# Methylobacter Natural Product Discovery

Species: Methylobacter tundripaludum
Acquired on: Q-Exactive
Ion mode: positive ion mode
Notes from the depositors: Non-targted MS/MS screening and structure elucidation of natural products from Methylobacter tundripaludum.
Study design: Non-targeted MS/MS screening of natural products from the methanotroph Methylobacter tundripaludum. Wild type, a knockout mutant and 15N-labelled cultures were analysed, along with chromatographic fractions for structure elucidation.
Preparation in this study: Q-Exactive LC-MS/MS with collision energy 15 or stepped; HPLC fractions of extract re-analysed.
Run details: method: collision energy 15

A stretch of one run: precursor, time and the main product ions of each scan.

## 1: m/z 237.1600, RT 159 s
237.160 999
219.150 537
121.076 198
191.154 32
99.081 19
191.059 17

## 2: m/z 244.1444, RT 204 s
244.145 999
216.150 464
227.118 292
99.092 55
125.071 53
127.087 52
82.065 27
199.123 26
128.071 21
143.082 17
97.076 17
91.054 11
226.134 10
153.090 9

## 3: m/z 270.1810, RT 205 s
225.160 999
157.097 137
253.155 70
270.181 56
250.138 29
100.022 20

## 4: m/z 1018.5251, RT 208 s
853.447 999
461.276 702
558.257 560
754.378 476
717.394 173
430.198 114
257.125 113
302.138 75
726.383 69
447.224 61
836.420 58
1000.515 55
825.452 54
699.383 51
589.335 47
296.197 44
655.310 43
737.352 43
1018.526 34
424.183 34
424.256 32
296.124 31

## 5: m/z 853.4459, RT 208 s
558.257 999
754.378 698
853.447 634
257.125 295
430.198 269
302.138 224
447.224 154
726.383 121
296.197 116
168.066 99
737.351 97
296.124 90
284.128 74
552.315 73
424.183 73
836.420 72
424.256 72
655.310 67
540.246 62
825.452 62
541.230 59
268.202 47

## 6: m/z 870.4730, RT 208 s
853.447 999
558.257 628
754.378 524
313.223 404
257.125 133
430.198 125
569.341 121
302.138 93
726.383 75
447.224 72
825.452 63
836.420 57
552.314 49
737.351 43
424.256 42
296.197 41
296.124 38
655.310 37
541.230 36
424.183 34
441.282 34
168.066 33

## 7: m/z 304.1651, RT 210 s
259.144 999
287.139 481
304.165 147
136.062 51
231.149 27

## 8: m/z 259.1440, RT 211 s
259.144 999
231.149 692
86.097 281
146.060 150
120.081 109
188.143 53
191.082 15

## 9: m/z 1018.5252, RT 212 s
853.447 999
461.276 742
558.257 561
754.378 495
717.394 164
257.125 115
430.198 112
302.138 91
726.383 73
1000.515 70
447.224 60
836.420 59
825.452 58
589.335 52
699.384 46
1018.525 44
737.352 42
296.197 41
655.310 40
168.066 33
424.256 32
552.315 31

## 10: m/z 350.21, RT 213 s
350.205 999
350.170 293
350.230 183
350.130 20

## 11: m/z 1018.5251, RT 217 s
853.447 999
461.276 823
558.257 610
754.378 500
717.394 170
257.125 130
430.198 119
302.138 96
726.383 78
1000.515 71
447.224 66
836.420 64
589.335 58
825.452 56
699.384 46
737.352 46
296.197 45
655.310 45
168.066 39
1018.525 39
552.314 36
296.124 35

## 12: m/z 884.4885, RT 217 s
867.463 999
558.257 591
754.378 454
327.239 374
768.394 159
583.357 135
257.125 121
430.198 108
669.325 94
302.138 80
726.383 61
447.224 61
839.468 54
850.436 53
655.309 46
310.212 40
438.272 39
566.331 39
424.183 36
168.066 35
737.352 33
540.246 32

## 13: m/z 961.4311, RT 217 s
961.432 999
943.421 655
823.388 166
210.088 57
711.336 55
729.347 54
925.411 48
658.309 43
304.129 40
640.299 37
442.173 34
931.421 33
520.266 31
913.410 28
752.351 17
591.303 14

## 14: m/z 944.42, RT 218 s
944.417 999
767.337 745
926.407 585
749.327 447
908.396 142
806.373 76
731.316 63
210.088 50
510.220 50
629.294 41
785.348 37
492.209 34
696.300 23
739.342 18
563.247 18

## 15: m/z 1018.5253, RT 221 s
853.447 999
461.276 764
558.256 570
754.378 488
717.394 176
257.124 122
430.198 116
302.138 89
726.383 71
447.224 65
1000.515 61
836.420 59
825.451 55
589.335 50
699.383 49
737.351 44
296.196 41
655.309 41
168.066 38
296.124 37
1018.525 36
552.314 35

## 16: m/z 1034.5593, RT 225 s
867.463 999
477.308 741
558.257 583
754.378 526
669.325 428
733.425 205
1016.547 169
768.394 125
257.125 113
430.198 112
1034.562 101
302.138 91
869.469 73
726.383 70
447.224 57
605.367 54
655.310 49
850.436 48
652.299 38
737.351 38
310.212 36
559.260 34

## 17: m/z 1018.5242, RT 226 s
853.447 999
461.276 779
558.257 583
754.378 479
717.394 163
257.124 122
430.198 113
302.138 95
1000.515 76
726.383 73
447.224 67
836.420 61
825.451 55
296.196 47
589.335 47
699.383 47
737.351 47
655.309 46
1018.525 38
552.314 38
296.124 37
168.066 34

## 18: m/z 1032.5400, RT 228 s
867.463 999
475.292 834
558.257 630
754.378 401
768.394 194
731.410 172
257.124 125
430.198 117
302.138 101
1014.531 70
447.224 63
655.310 59
713.399 58
726.383 56
850.436 56
839.467 52
603.351 48
310.212 46
1032.545 42
424.183 36
296.124 34
168.066 34

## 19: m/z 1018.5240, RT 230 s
853.447 999
461.276 740
558.257 578
754.378 499
717.394 173
430.198 119
257.125 116
302.138 86
1000.515 79
726.383 73
447.224 62
836.420 58
699.384 55
589.335 54
825.452 53
1018.524 49
655.310 45
737.352 43
296.196 39
424.183 35
552.315 33
168.066 31

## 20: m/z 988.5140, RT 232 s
853.447 999
558.257 507
754.378 417
431.266 206
430.198 99
257.124 97
302.138 82
687.383 77
296.197 70
825.452 63
447.224 55
726.383 53
971.488 52
836.420 49
552.314 45
424.256 41
737.352 34
676.299 31
424.183 29
541.230 29
168.066 28
296.124 25

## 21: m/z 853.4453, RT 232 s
558.257 999
754.378 681
853.447 578
257.124 319
430.198 290
302.138 253
447.224 177
296.197 132
168.066 118
726.383 113
296.124 103
737.352 83
424.183 79
424.256 77
540.246 76
655.309 74
552.314 71
284.128 70
836.420 65
541.230 63
825.452 58
268.202 51

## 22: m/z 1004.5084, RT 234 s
853.447 999
447.261 966
558.257 649
754.378 565
703.379 274
447.297 194
529.746 169
257.125 168
430.198 143
530.249 118
575.320 98
302.139 93
462.272 84
987.485 82
692.293 77
447.226 76
529.241 73
463.275 65
836.420 60
905.457 58
726.383 58
561.262 57

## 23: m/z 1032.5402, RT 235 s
867.462 999
475.292 719
558.257 560
768.394 277
754.378 254
1032.544 209
731.410 147
430.198 105
853.447 102
257.125 102
302.138 82
1014.531 77
669.325 56
850.435 55
655.310 54
839.467 54
447.224 51
1000.515 50
713.399 49
603.351 47
740.399 41
296.124 34

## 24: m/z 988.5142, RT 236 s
853.447 999
558.257 495
754.378 413
431.266 199
430.198 99
257.124 95
296.197 69
825.451 67
687.383 67
302.138 67
726.383 57
836.420 55
447.224 53
424.256 42
552.315 40
988.512 35
541.230 32
737.352 30
424.183 30
168.066 27
655.310 26
540.246 26

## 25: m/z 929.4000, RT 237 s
929.405 999
911.395 796
893.384 178
791.362 141
210.088 41
875.373 38
672.289 20

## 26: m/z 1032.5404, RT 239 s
475.292 999
558.257 787
867.462 775
853.447 767
754.378 619
731.410 229
257.125 165
430.198 154
768.393 151
302.138 121
713.399 97
447.224 95
1014.531 91
726.383 89
1032.543 78
603.351 72
655.310 66
737.351 57
850.435 51
424.183 49
296.124 48
825.451 44

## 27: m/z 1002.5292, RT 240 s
853.447 999
445.281 715
558.257 563
754.378 502
1002.527 192
701.399 171
430.198 129
257.125 115
302.138 87
726.383 70
447.224 68
984.520 64
836.420 63
825.452 56
683.389 51
573.341 50
737.351 43
296.196 40
655.309 37
552.314 36
168.066 34
424.183 33

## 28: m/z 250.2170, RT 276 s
250.217 999
208.206 291
191.180 163
209.190 81
135.117 57
138.092 57
194.154 20
149.133 12
107.086 11
121.101 10
152.144 9
83.086 7
124.076 7

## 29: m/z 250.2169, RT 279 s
250.217 999
208.206 294
191.180 167
209.190 83
138.092 58
135.117 56
194.154 22
149.133 14
121.101 12
107.086 11
152.144 9
83.086 9

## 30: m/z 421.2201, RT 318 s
421.220 999
339.158 321
321.144 34
146.982 10
380.185 9
357.173 6
